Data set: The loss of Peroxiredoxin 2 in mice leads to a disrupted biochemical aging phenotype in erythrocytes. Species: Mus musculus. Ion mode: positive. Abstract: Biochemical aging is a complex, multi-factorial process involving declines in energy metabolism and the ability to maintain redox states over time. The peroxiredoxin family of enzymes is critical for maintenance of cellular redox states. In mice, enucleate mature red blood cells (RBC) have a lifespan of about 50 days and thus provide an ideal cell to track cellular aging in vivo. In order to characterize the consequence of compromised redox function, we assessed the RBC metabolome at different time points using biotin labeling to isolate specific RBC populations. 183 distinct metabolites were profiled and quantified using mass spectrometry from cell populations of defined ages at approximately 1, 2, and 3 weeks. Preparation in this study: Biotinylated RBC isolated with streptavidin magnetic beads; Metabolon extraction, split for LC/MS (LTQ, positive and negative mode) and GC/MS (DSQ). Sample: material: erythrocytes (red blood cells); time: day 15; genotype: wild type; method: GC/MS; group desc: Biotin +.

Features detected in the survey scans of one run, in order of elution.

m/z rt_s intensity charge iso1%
230.1 306 7.8e4 - -
132.3 307 6.8e4 - -
355.1 307 1.4e5 1 33
188.9 307 6.1e4 - -
267.1 308 1.2e5 - -
193.1 308 1.1e5 - -
56.1 308 8.6e4 - -
266.5 308 7.2e4 - -
204.3 308 6.5e4 - -
133.0 308 1.2e5 - -
190.3 308 9.1e4 - -
100.1 308 7.1e4 - -
120.2 309 8.2e4 - -
72.1 309 2.7e5 - -
69.2 310 9.4e4 - -
187.8 310 9.3e4 - -
96.2 310 6.5e4 - -
145.8 311 9.5e4 - -
205.2 312 7.0e4 - -
115.2 312 7.5e4 - -
282.1 312 6.3e4 - -
119.6 313 7.0e4 - -
192.2 313 2.5e5 - -
193.2 313 8.4e4 - -
100.1 313 2.2e5 - -
242.1 313 1.5e5 1 22
71.2 313 7.7e4 - -
205.9 313 6.3e4 - -
51.2 314 7.2e4 - -
66.1 314 7.5e4 - -
116.5 315 1.1e5 - -
117.2 315 1.7e5 - -
191.2 315 1.2e5 - -
133.2 315 1.2e5 - -
131.1 315 7.5e4 - -
146.4 315 1.3e5 - -
209.1 315 9.9e4 - -
190.8 315 1.0e5 - -
170.2 316 6.3e4 - -
145.7 316 8.7e4 - -
96.1 317 1.2e5 - -
151.1 317 8.7e4 - -
179.1 317 6.8e4 - -
130.8 317 6.3e4 - -
208.1 317 1.5e5 - -
187.7 317 8.2e4 - -
191.8 317 6.1e4 - -
120.1 318 9.8e4 - -
205.2 318 6.5e4 - -
209.1 318 8.6e4 - -
206.4 318 1.3e5 - -
283.2 318 7.6e4 1 27
281.2 319 2.9e5 - -
282.2 319 1.1e5 - -
146.4 319 2.5e5 - -
216.1 319 1.9e5 - -
59.1 319 1.2e5 - -
96.1 319 8.5e4 - -
196.2 319 6.6e4 1 16
188.2 319 2.4e5 - -
89.0 319 2.2e5 - -
57.1 319 1.9e5 - -
69.1 319 1.9e5 - -
133.1 319 1.6e5 - -
103.1 319 1.5e5 - -
79.1 319 1.4e5 1 12
55.1 319 1.1e5 - -
119.0 319 1.1e5 - -
56.2 319 9.5e4 - -
114.0 319 9.4e4 - -
64.1 319 8.9e4 - -
117.0 319 8.8e4 - -
145.4 319 8.6e4 - -
106.1 319 7.4e4 - -
132.2 319 7.0e4 - -
53.0 319 6.7e4 - -
58.2 319 6.5e4 - -
215.4 319 6.3e4 - -
78.1 319 2.9e5 - -
76.1 319 1.9e5 - -
51.1 319 1.8e5 - -
114.9 319 9.8e4 - -
66.0 319 9.7e4 - -
84.1 319 9.5e4 - -
104.1 319 9.3e4 - -
64.5 319 8.8e4 - -
71.3 319 8.5e4 - -
63.0 319 8.2e4 - -
87.1 319 7.5e4 - -
72.3 320 2.7e5 - -
187.2 322 6.1e4 - -
144.2 322 2.5e5 - -
202.0 322 1.1e5 - -
71.8 323 1.9e5 - -
146.0 323 1.2e5 - -
163.2 323 6.1e4 - -
132.6 323 6.5e4 - -
211.2 324 6.6e4 - -
155.0 325 1.2e5 - -
193.1 325 9.9e4 - -
250.0 325 9.5e4 - -
245.2 325 2.8e5 - -
130.1 325 2.8e5 - -
205.0 325 2.5e5 - -
173.1 325 2.0e5 - -
247.2 325 2.0e5 - -
262.1 325 1.5e5 - -
224.1 325 1.4e5 - -
188.2 325 1.4e5 - -
276.2 325 1.3e5 - -
246.2 325 1.1e5 - -
144.2 325 1.1e5 - -
170.1 325 9.0e4 - -
172.1 325 8.8e4 - -
152.1 325 8.1e4 - -
263.1 325 7.3e4 - -
117.0 325 7.1e4 - -
78.0 325 7.1e4 - -
115.0 325 7.0e4 - -
234.2 325 6.2e4 - -
145.3 325 2.1e5 - -
249.1 325 2.0e5 - -
133.0 325 1.9e5 - -
168.1 325 1.9e5 - -
100.1 325 1.8e5 - -
191.0 325 1.8e5 - -
59.1 325 1.6e5 - -
189.1 325 1.6e5 - -
232.1 325 1.5e5 - -
209.1 325 1.3e5 1 23
174.1 325 1.3e5 - -
116.2 325 1.1e5 - -
131.9 325 1.1e5 - -
159.1 325 1.1e5 - -
219.3 325 7.5e4 - -
102.0 325 7.2e4 - -
158.1 325 6.7e4 - -
190.0 325 6.5e4 - -
252.0 325 6.2e4 - -
146.0 326 1.6e5 - -
131.0 326 1.2e5 - -
76.2 326 1.1e5 - -
120.0 326 9.7e4 - -
169.9 326 6.2e4 - -
57.1 327 8.4e4 - -
97.1 327 7.4e4 - -
87.1 327 6.6e4 - -
98.1 327 2.0e5 - -
186.2 327 1.1e5 - -
124.8 327 9.1e4 - -
68.3 327 7.8e4 - -
83.3 327 6.4e4 - -
112.0 327 1.4e5 1 13
55.2 327 1.2e5 - -
96.0 327 9.3e4 - -
86.2 328 1.7e5 - -
85.1 328 7.1e4 - -
58.1 329 1.3e5 - -
191.5 329 7.6e4 - -
211.3 329 6.2e4 - -
281.1 329 1.5e5 - -
211.0 329 8.4e4 - -
101.1 330 6.3e4 - -
206.8 330 2.6e5 - -
146.4 330 1.2e5 - -
143.2 331 7.2e4 - -
144.1 331 6.5e4 - -
149.3 332 6.7e4 - -
102.2 332 8.5e4 - -
176.4 332 6.3e4 - -
392.1 332 1.2e5 - -
393.1 333 6.8e4 - -
223.2 333 3.0e5 - -
205.1 333 2.5e5 - -
224.0 333 2.3e5 - -
168.2 333 2.0e5 - -
191.1 333 1.8e5 - -
250.2 333 1.1e5 - -
193.1 333 9.7e4 - -
151.1 333 9.2e4 - -
211.1 333 6.3e4 - -
100.0 334 2.9e5 - -
188.2 334 2.7e5 - -
249.1 334 2.5e5 - -
189.1 334 2.5e5 - -
336.2 334 1.9e5 1 23
59.1 334 1.7e5 - -
133.0 334 1.6e5 - -
252.2 334 1.5e5 - -
71.3 334 1.1e5 - -
190.4 334 1.1e5 - -
172.1 334 9.1e4 - -
232.1 334 7.0e4 - -
174.1 334 6.3e4 - -
203.9 334 6.1e4 - -
216.2 334 2.4e5 - -
206.2 334 1.9e5 - -
66.2 334 1.0e5 - -
71.0 334 8.3e4 - -
78.0 334 8.3e4 - -
145.5 334 7.7e4 - -
120.1 336 9.0e4 - -
72.4 336 2.5e5 - -
198.1 337 2.4e5 1 14
146.0 338 1.9e5 - -
175.1 338 1.8e5 - -
158.0 338 1.8e5 - -
266.2 338 1.8e5 - -
145.1 338 1.4e5 - -
102.0 338 7.2e4 - -
315.9 338 7.1e4 1 19
114.6 338 6.6e4 - -
262.3 338 6.2e4 - -
221.2 338 2.8e5 1 24
100.1 338 2.8e5 - -
177.1 338 2.7e5 - -
193.1 338 2.4e5 - -
243.1 338 2.2e5 - -
168.1 338 2.2e5 - -
65.9 338 1.5e5 - -
59.1 338 1.5e5 - -
191.0 338 1.5e5 - -
58.1 338 1.5e5 - -
76.1 338 1.3e5 - -
173.2 338 1.2e5 - -
130.3 338 1.2e5 - -
176.0 338 1.1e5 - -
132.1 338 1.0e5 - -
267.1 338 9.7e4 1 25
224.1 338 9.6e4 - -
195.1 338 8.9e4 - -
244.1 338 8.4e4 - -
71.0 338 8.1e4 - -
180.1 338 8.1e4 - -
228.2 338 7.8e4 - -
118.5 338 7.7e4 - -
194.2 338 7.4e4 - -
133.6 338 7.2e4 - -
116.7 338 6.9e4 - -
115.0 338 6.6e4 - -
101.0 338 6.5e4 - -
119.2 338 6.5e4 - -
264.6 338 6.3e4 - -
117.1 338 1.7e5 - -
242.0 338 1.6e5 - -
208.9 338 8.2e4 - -
66.4 338 7.1e4 - -
177.9 338 7.0e4 - -
144.2 338 6.9e4 - -
281.1 338 2.2e5 - -
86.2 338 1.1e5 - -
283.1 338 8.8e4 - -
265.1 338 8.1e4 - -
57.1 338 6.7e4 - -
282.1 339 1.3e5 - -
133.1 339 7.5e4 - -
96.1 340 9.1e4 - -
205.7 341 6.7e4 - -
392.2 341 8.8e4 - -
283.1 341 7.9e4 - -
239.0 341 6.5e4 - -
206.5 342 1.6e5 - -
99.2 342 1.3e5 - -
70.1 342 1.1e5 - -
56.1 342 1.0e5 - -
86.2 342 1.2e5 - -
189.0 342 8.5e4 - -
85.9 343 1.2e5 - -
146.6 343 1.5e5 - -
170.1 343 7.5e4 - -
68.7 343 9.9e4 - -
144.3 343 7.0e4 - -
71.2 344 6.7e4 - -
174.2 345 1.5e5 1 20
202.2 345 1.2e5 1 15
281.5 345 7.6e4 - -
120.2 345 6.2e4 - -
206.4 345 1.4e5 - -
129.2 345 8.7e4 - -
220.9 346 6.1e4 - -
96.1 346 7.9e4 - -
282.1 347 6.8e4 - -
255.2 347 9.2e4 - -
72.3 347 2.9e5 - -
132.9 347 1.1e5 - -
103.1 347 1.0e5 - -
188.3 347 8.4e4 - -
189.0 347 8.2e4 - -
58.2 347 7.8e4 - -
131.0 347 7.2e4 - -
149.1 347 7.0e4 - -
209.1 348 1.2e5 - -
146.4 348 1.3e5 - -
66.0 348 9.9e4 - -
191.2 348 9.0e4 - -
173.3 349 1.6e5 - -
172.4 349 6.9e4 - -
96.1 349 6.7e4 - -
148.0 349 1.3e5 - -
58.3 349 6.4e4 - -
156.2 349 6.0e4 - -
145.6 349 6.4e4 - -
76.0 350 1.3e5 - -
191.3 350 1.1e5 - -
190.8 350 8.7e4 - -
221.3 351 1.0e5 - -
149.2 351 9.4e4 - -
206.3 351 8.6e4 - -
187.9 352 7.0e4 - -
145.4 352 7.3e4 - -
72.5 352 1.9e5 - -
146.0 353 8.8e4 - -
209.1 353 7.8e4 - -
133.0 353 9.4e4 - -
95.8 353 6.6e4 - -
146.2 355 8.5e4 - -
194.2 355 6.1e4 - -
120.0 355 8.0e4 - -
281.4 356 7.7e4 - -
133.2 357 9.3e4 - -
187.9 357 6.6e4 - -
283.1 357 6.0e4 - -
72.4 359 2.6e5 - -
188.1 359 2.3e5 - -
145.9 359 1.9e5 - -
131.1 359 1.1e5 - -
98.9 359 9.0e4 - -
79.0 359 7.4e4 - -
83.9 359 7.1e4 - -
103.2 359 6.1e4 - -
66.0 359 1.4e5 - -
133.1 359 1.2e5 - -
59.2 359 1.1e5 - -
172.1 359 9.7e4 - -
87.2 359 9.4e4 - -
132.1 359 8.1e4 - -
99.9 359 7.1e4 - -
78.0 359 6.9e4 - -
80.0 359 6.8e4 - -
187.4 359 6.5e4 - -
70.1 359 6.4e4 - -
74.1 360 2.1e5 - -
146.2 360 2.0e5 - -
100.1 360 1.0e5 - -
130.1 360 2.3e5 - -
72.2 360 1.9e5 - -
170.2 360 1.1e5 - -
99.3 360 7.2e4 - -
130.3 360 1.4e5 - -
71.7 361 6.8e4 - -
86.3 361 6.4e4 - -
192.1 362 2.3e5 - -
163.2 362 1.4e5 - -
177.1 362 7.9e4 - -
267.2 362 6.7e4 - -
134.3 362 6.4e4 - -
70.1 362 6.1e4 - -
135.1 362 1.2e5 - -
179.0 362 1.1e5 - -
105.1 362 8.5e4 - -
123.2 362 7.7e4 - -
95.2 362 6.6e4 - -
120.1 363 8.4e4 - -
193.1 363 7.6e4 - -
68.4 363 7.0e4 - -
146.2 364 7.3e4 - -
191.1 365 1.3e5 - -
146.6 367 1.3e5 - -
191.9 367 1.2e5 - -
169.4 368 7.0e4 - -
114.2 368 7.7e4 - -
71.0 368 6.3e4 - -
100.1 368 2.2e5 - -
143.3 368 6.1e4 - -
196.1 369 6.3e4 - -
201.1 369 8.8e4 - -
146.2 369 7.3e4 - -
132.7 370 7.1e4 - -
187.8 371 1.4e5 - -
239.1 371 1.2e5 1 24
150.1 371 2.9e5 - -
114.4 371 2.7e5 - -
290.7 371 2.5e5 - -
203.5 371 2.3e5 - -
87.2 371 2.3e5 - -
254.1 371 1.9e5 - -
128.9 371 1.9e5 - -
309.1 371 1.8e5 - -
279.6 371 1.8e5 - -
175.1 371 1.7e5 - -
252.1 371 1.3e5 - -
256.1 371 1.3e5 - -
278.7 371 1.2e5 - -
201.9 371 9.4e4 - -
265.0 371 8.2e4 - -
99.0 371 7.4e4 - -
126.0 371 6.9e4 - -
306.0 371 6.4e4 - -
87.0 371 3.0e5 - -
202.9 371 2.6e5 - -
